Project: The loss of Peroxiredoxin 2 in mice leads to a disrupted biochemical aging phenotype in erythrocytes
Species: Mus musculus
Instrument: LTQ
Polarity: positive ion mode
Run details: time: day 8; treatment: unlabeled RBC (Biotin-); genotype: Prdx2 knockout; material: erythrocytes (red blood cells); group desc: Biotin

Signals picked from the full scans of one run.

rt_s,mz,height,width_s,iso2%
382,341.6,9.7e3,4,-
383,217.1,7.0e4,14,-
383,412.8,2.4e4,4,-
383,133.1,2.1e4,38,-
383,118.1,2.0e4,28,-
383,140.2,1.9e4,7,-
383,468.9,1.8e4,10,-
383,125.2,1.2e4,34,-
383,365.8,1.0e4,3,-
383,321.3,9.9e3,7,-
383,801.2,8.9e3,3,-
383,435.9,7.4e3,2,-
383,259.9,3.9e4,22,-
383,804.5,2.6e4,3,-
383,239.1,1.7e4,20,-
383,406.6,1.4e4,2,-
383,318.4,1.3e4,5,-
383,334.2,1.2e4,2,-
383,478.3,7.7e3,3,-
383,194.0,7.1e4,26,-
383,805.3,4.2e4,4,-
383,183.1,3.9e4,28,-
383,226.1,2.2e4,13,-
383,363.6,2.0e4,5,-
383,132.2,1.8e4,27,-
383,317.9,1.5e4,7,-
383,322.2,1.4e4,5,-
383,528.0,7.4e3,3,-
384,162.1,3.4e4,23,-
384,526.2,2.3e4,5,-
384,315.1,1.8e4,17,-
384,138.2,2.2e4,26,-
384,339.1,1.6e4,8,-
384,422.9,1.3e4,2,-
384,400.1,8.8e3,4,-
385,241.1,2.0e4,14,-
385,400.6,1.6e4,5,-
385,376.7,9.3e3,2,-
385,382.5,7.3e3,4,-
385,298.0,2.4e4,13,-
385,144.1,1.7e4,25,-
385,319.4,8.8e3,4,-
385,496.8,7.9e3,12,-
385,410.2,3.7e4,8,-
385,134.2,2.8e4,15,-
385,311.5,2.6e4,4,-
385,253.1,1.5e4,2,-
385,386.7,1.0e4,5,-
385,377.5,1.0e4,6,-
385,379.1,8.6e3,2,-
386,369.3,3.9e4,17,-
386,128.2,1.4e4,23,-
386,359.3,1.1e4,4,-
386,362.1,9.7e3,5,-
386,193.1,3.5e4,15,-
386,188.0,3.2e4,23,-
386,370.4,1.8e4,8,-
386,311.0,1.2e4,4,-
387,143.2,2.4e4,39,-
387,115.2,2.0e4,36,-
387,347.3,7.5e3,5,-
387,409.2,1.8e4,2,-
387,606.8,1.4e4,43,-
387,363.4,1.2e4,2,-
387,467.0,8.4e3,3,-
387,327.4,1.1e4,8,-
388,131.1,2.4e4,34,-
388,806.8,1.1e4,3,-
388,142.2,1.1e4,13,-
388,368.6,1.7e4,5,-
388,359.0,8.6e3,4,-
389,127.2,2.6e4,35,-
389,804.1,9.5e3,4,-
389,406.7,8.7e3,2,-
389,411.0,3.8e4,4,-
390,259.3,2.0e4,5,-
390,418.4,7.5e3,4,-
391,387.4,8.7e3,7,-
391,540.1,7.8e3,2,-
392,805.7,1.6e4,3,-
392,117.1,1.6e4,40,-
392,804.7,1.5e4,4,-
392,323.2,1.4e4,11,-
392,327.0,9.7e3,4,-
392,303.2,8.0e3,6,-
392,261.2,7.4e3,3,-
393,393.2,7.7e3,4,-
394,805.2,1.9e4,1,-
394,284.0,9.0e3,6,-
394,336.9,1.8e4,3,-
397,126.2,2.2e4,2,-
397,410.1,1.0e4,3,-
397,418.8,9.1e3,6,-
398,329.5,1.8e4,2,-
398,273.0,7.7e3,5,-
399,408.8,7.6e3,11,-
400,123.1,4.4e4,16,-
401,805.2,1.1e4,4,-
401,806.2,1.0e4,3,-
403,411.1,2.3e4,13,-
404,259.3,1.3e4,3,-
406,805.5,1.0e4,4,-
406,329.2,8.3e3,5,-
409,329.0,9.3e3,2,-
409,195.1,3.4e4,14,-
423,411.5,1.6e4,6,-
424,412.0,9.4e3,4,-
430,131.1,2.5e4,4,-
431,145.1,3.1e4,3,-
431,105.1,3.1e4,5,-
431,411.9,1.1e4,3,-
434,411.1,2.1e4,4,-
438,371.0,1.2e4,6,-
441,410.2,8.5e3,9,-
441,312.5,8.1e3,2,-
443,409.7,8.2e3,3,-
443,110.2,7.6e3,2,-
446,410.6,8.9e3,3,-
447,148.1,5.8e4,2,-
447,106.1,9.1e3,3,-
